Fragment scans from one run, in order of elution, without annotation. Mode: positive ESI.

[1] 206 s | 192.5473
105.9620 124
107.0531 44
107.9578 81
120.0437 108
121.0305 126
132.0451 49
135.0461 77
148.0396 369
149.0398 49
151.0337 73
153.0710 185
159.0307 103
160.0391 79
162.0555 55
162.0988 44
163.0329 47
165.0697 138
166.0494 57
167.0681 43
168.0611 50
171.0445 121
180.0348 47
180.0802 290
181.0637 999
182.0712 149
183.0140 44
187.0701 43
190.0634 76

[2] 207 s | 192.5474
120.0434 30
121.0281 63
128.0172 25
137.0280 24
146.0381 36
148.0396 399
149.0392 25
151.0370 79
151.1269 23
152.0638 70
153.0334 23
153.0702 152
154.0759 25
159.0294 75
160.0411 51
162.0393 23
162.0581 55
165.0710 114
166.0524 35
168.0347 64
171.0448 42
179.0719 45
180.0795 237
181.0101 23
181.0646 999
182.0684 102
183.0644 53
190.0702 51

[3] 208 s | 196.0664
104.0498 253
120.0444 108
121.0290 45
132.0450 25
135.0424 21
146.0325 46
148.0395 321
150.0278 26
151.0316 44
152.0624 36
153.0685 87
154.0610 21
155.0362 28
159.0341 53
160.0384 186
165.0726 60
166.0713 24
168.0376 58
169.0420 69
171.0492 125
178.0500 20
180.0354 27
180.0814 264
181.0078 22
181.0645 999
182.0702 205
183.0714 54

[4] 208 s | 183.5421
95.0595 40
98.9845 29
105.0383 49
111.0475 30
120.0433 55
120.0658 27
121.0275 52
131.9724 57
132.9505 31
136.0691 50
148.0393 339
148.9763 33
149.0441 25
151.0279 32
152.0666 84
153.0296 45
153.0675 164
154.0757 33
159.0335 62
160.0419 26
162.0283 29
164.0698 35
165.0700 118
167.0639 27
179.0680 27
180.0806 295
181.0030 30
181.0662 999

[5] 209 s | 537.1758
104.0497 35
175.0510 60
198.0914 999
199.0945 149
241.0963 250
242.0991 35
269.0907 204
270.0937 35

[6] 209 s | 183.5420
95.0612 85
96.0592 37
97.9711 33
98.9877 41
113.9657 33
121.0287 73
122.0284 32
131.9736 69
136.0798 39
136.9563 34
138.0303 32
147.0328 42
148.0380 354
148.9751 34
149.0393 42
151.0340 51
152.0660 81
153.0706 172
154.0721 58
159.0304 79
159.9736 53
160.0408 64
164.0690 70
165.0724 118
179.0686 34
180.0811 233
181.0221 62
181.0655 999

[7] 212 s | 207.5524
95.0608 431
123.0560 177
125.0161 392
126.0920 444
136.0822 177
141.0728 223
145.0174 222
145.0718 235
149.0550 178
154.0488 180
159.0239 175
162.0595 223
163.0323 195
167.0320 180
167.0750 507
168.0356 431
168.0774 193
169.0746 193
174.0222 221
177.0604 193
179.0372 243
181.0650 699
182.0686 185
192.0367 402
195.0695 761
196.0732 999
197.0778 191
198.0918 766

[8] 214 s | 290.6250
131.0841 236
133.1028 247
137.0470 326
143.0858 170
145.1023 458
147.1187 384
155.0901 162
157.1026 184
159.1143 312
160.1245 181
163.1151 153
171.1156 212
173.1339 148
175.1106 205
183.1102 163
184.0770 176
185.1303 151
187.1486 226
197.1288 394
198.1208 169
208.9982 157
213.1629 884
214.1668 214
227.1712 162
230.1138 176
253.1932 999
254.1994 268
271.2082 210

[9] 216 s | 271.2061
104.0504 149
105.0699 31
107.0863 24
120.0459 128
142.0764 25
147.0801 20
147.1143 27
148.0390 58
155.0868 22
159.1189 51
167.0896 25
173.1337 22
175.0789 30
183.1130 22
197.1305 38
198.0918 999
199.0945 231
200.1056 28
207.1223 21
213.1651 22
224.1545 20
253.1965 43
271.2096 31

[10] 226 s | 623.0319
184.0727 41
204.9723 41
255.1133 43
269.9375 56
287.9469 36
289.9441 70
290.9295 38
291.9406 39
329.9562 36
331.9532 119
351.9607 92
353.9546 40
373.9660 40
393.9698 198
395.9688 60
413.9760 120
415.9733 155
455.9890 202
457.9826 61
475.9951 241
477.9893 394
478.9873 36
540.0067 999
541.0093 117
558.0167 311
559.0217 39
623.0307 989

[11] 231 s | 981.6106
227.1433 33
319.2407 96
337.2516 396
338.2546 100
353.2455 39
412.2834 999
413.2870 298
414.2921 39
430.2934 806
431.2990 224
432.2989 42
446.2900 71
448.3054 151
449.3080 37
462.2657 903
463.2699 268
464.2991 286
465.2996 90
466.3129 260
467.3218 63
480.2766 313
481.2810 109
496.2742 33
498.2862 149
499.2909 48
514.2827 37
516.2994 124
517.2991 36

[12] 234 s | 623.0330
184.0751 40
287.9485 48
289.9420 75
290.9286 45
291.9350 41
331.9532 116
333.9501 39
351.9607 76
353.9550 47
373.9615 38
393.9704 217
395.9687 43
413.9778 130
415.9727 151
455.9878 193
457.9825 60
475.9930 218
477.9879 405
478.9794 50
540.0064 999
541.0053 112
558.0151 375
559.0204 47
623.0325 951

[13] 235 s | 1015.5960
319.2426 31
337.2513 155
338.2533 49
462.2657 999
463.2691 291
464.2733 113
465.2685 22
480.2758 399
481.2802 113
482.2796 34
498.2873 246
499.2882 62
516.2958 62
517.2995 24

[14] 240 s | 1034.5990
337.2512 114
338.2547 33
462.2660 999
463.2695 320
464.2678 93
480.2762 493
481.2797 158
482.2771 46
498.2868 340
499.2904 111
500.2874 35
516.2972 130
517.3001 40
1031.5931 80
1032.5959 52

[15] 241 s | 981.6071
307.2410 20
319.2424 48
337.2513 196
338.2537 53
353.2461 59
371.2550 41
389.2659 39
412.2829 350
413.2860 108
428.2702 23
430.2940 236
431.2979 59
446.2882 127
447.2913 40
448.3054 51
462.2659 999
463.2700 292
464.2983 530
465.3033 144
466.3113 90
467.3162 20
480.2768 331
481.2824 90
482.2791 27
498.2871 174
499.2880 47
516.2991 54

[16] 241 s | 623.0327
269.9366 43
287.9483 51
289.9410 54
329.9578 44
331.9533 101
351.9581 87
353.9569 46
373.9636 41
393.9699 219
395.9669 43
413.9758 141
415.9710 135
455.9875 196
457.9821 68
475.9946 219
477.9901 369
478.9868 41
540.0057 999
541.0095 104
558.0192 325
559.0216 40
623.0317 946

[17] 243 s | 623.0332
269.9342 41
289.9447 79
290.9282 40
291.9395 39
329.9600 38
331.9542 97
333.9497 43
351.9561 85
353.9537 36
393.9712 199
395.9673 48
413.9782 164
415.9737 139
455.9883 197
457.9791 62
475.9933 214
477.9893 366
478.9939 48
540.0060 981
541.0072 112
558.0181 338
623.0333 999

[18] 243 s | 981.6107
319.2407 35
337.2514 191
338.2547 47
412.2832 365
413.2875 104
430.2937 350
431.2971 102
448.3046 94
449.3071 25
462.2660 999
463.2691 294
464.2673 76
466.3145 141
467.3199 40
480.2766 410
481.2796 119
482.2776 33
498.2865 243
499.2896 72
500.2885 22
516.2969 94
517.3017 27

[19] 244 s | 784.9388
184.0747 35
319.2439 56
337.2543 180
338.2605 40
412.2800 61
413.2600 82
430.2956 54
462.2689 999
463.2724 242
464.2595 93
465.2686 27
480.2775 322
481.2850 110
482.2686 41
484.2567 40
498.2877 159
499.2945 65
502.2462 106
503.2681 34
516.2426 32
516.2974 91
517.2974 33
520.2621 167
521.2706 53
538.2767 727
539.2875 252
540.2821 72
541.2864 29

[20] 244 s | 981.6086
319.2412 43
337.2512 210
338.2551 53
412.2827 379
413.2870 115
430.2932 339
431.2974 96
448.3047 87
449.3104 24
462.2657 999
463.2689 288
464.2678 79
466.3147 116
467.3180 35
480.2761 380
481.2795 115
482.2784 31
498.2870 227
499.2904 62
516.2963 78
517.3019 26

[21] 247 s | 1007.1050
355.2624 23
412.2840 29
414.2993 37
430.2955 29
448.3025 23
462.2671 123
463.2699 32
464.2838 96
465.2917 21
466.3195 39
480.2769 252
481.2806 87
482.2916 68
483.2885 20
498.2867 999
499.2902 308
500.2896 92
516.2993 95
517.3002 29
520.2697 51
995.5714 22

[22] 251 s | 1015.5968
208.0630 22
337.2521 111
338.2578 31
339.2638 32
414.2975 51
432.3100 28
462.2656 769
463.2699 243
464.2794 999
465.2843 293
466.2844 91
480.2771 359
481.2801 105
482.2889 147
483.2921 53
486.2668 23
498.2874 206
499.2878 49
500.2981 50
504.2798 26
516.2975 79
522.2845 71
523.2900 37

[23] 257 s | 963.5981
335.2358 114
336.2387 33
339.2677 25
353.2475 62
371.2575 24
410.2676 114
411.2702 32
412.2822 45
428.2782 211
429.2816 57
430.2907 34
446.2887 498
447.2926 140
448.2986 31
464.2857 999
465.2894 286
466.2888 66
482.2920 115
483.2959 34
500.3025 75

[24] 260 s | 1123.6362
355.2621 37
373.2722 29
430.2974 64
431.2975 20
448.3043 999
449.3070 281
450.3130 41
464.2833 43
606.3289 46
624.3380 144
625.3391 45

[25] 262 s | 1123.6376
339.2708 24
355.2594 36
373.2744 37
414.2938 43
430.2842 90
432.2911 24
448.3045 999
449.3082 346
450.3138 55
464.2777 188
465.2793 43
466.2920 20
482.2964 60
500.3040 51
606.3204 62
622.0293 55
623.0208 20
624.3374 92
625.3483 43

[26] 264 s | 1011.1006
397.2748 24
462.2661 45
464.1397 21
464.2812 999
465.2868 310
466.2854 101
480.2777 44
482.2943 476
483.2964 155
484.2907 39
498.2863 57
500.3029 723
501.3099 216
502.3023 75
504.2716 37
516.2989 27
522.1759 32
522.2850 772
523.2900 243
524.2848 66
999.6069 122
1000.6210 67
1001.6022 49

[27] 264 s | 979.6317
337.2504 48
339.2648 39
412.2834 65
426.3002 91
427.2916 24
428.2839 52
430.2920 76
444.3086 72
445.3104 35
446.2924 22
462.2726 31
464.2827 999
465.2858 242
466.2853 49
480.3227 32
482.2934 180
483.3015 63
500.3042 187
501.3015 24

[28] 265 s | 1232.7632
412.2826 26
430.2936 44
446.2937 23
464.2827 476
465.2851 150
466.3088 99
467.3145 22
482.2926 351
483.2951 118
484.2946 31
500.3033 999
501.3046 308
502.3057 100
503.3114 23
965.6191 58
966.6185 38
999.6020 340
1000.6085 200
1001.6097 111
1002.6063 33

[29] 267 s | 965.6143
335.2375 27
337.2517 38
339.2667 47
355.2628 20
400.2830 21
410.2679 43
412.2840 163
413.2873 51
428.2777 145
429.2803 45
430.2932 329
431.2966 102
446.2884 50
448.3047 132
449.3078 32
464.2826 999
465.2840 270
466.2919 101
467.3118 31
482.2908 144
483.2944 44
500.3026 100
501.3021 30

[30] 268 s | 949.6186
339.2666 61
464.2818 999
465.2839 269
466.2828 83
482.2921 119
483.2990 30
500.3031 80
501.3112 21

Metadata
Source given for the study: animalia
MS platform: maXis
Preparation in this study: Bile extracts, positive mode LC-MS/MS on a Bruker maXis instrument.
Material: bile
Method: positive mode LC-MS/MS, maXis
Data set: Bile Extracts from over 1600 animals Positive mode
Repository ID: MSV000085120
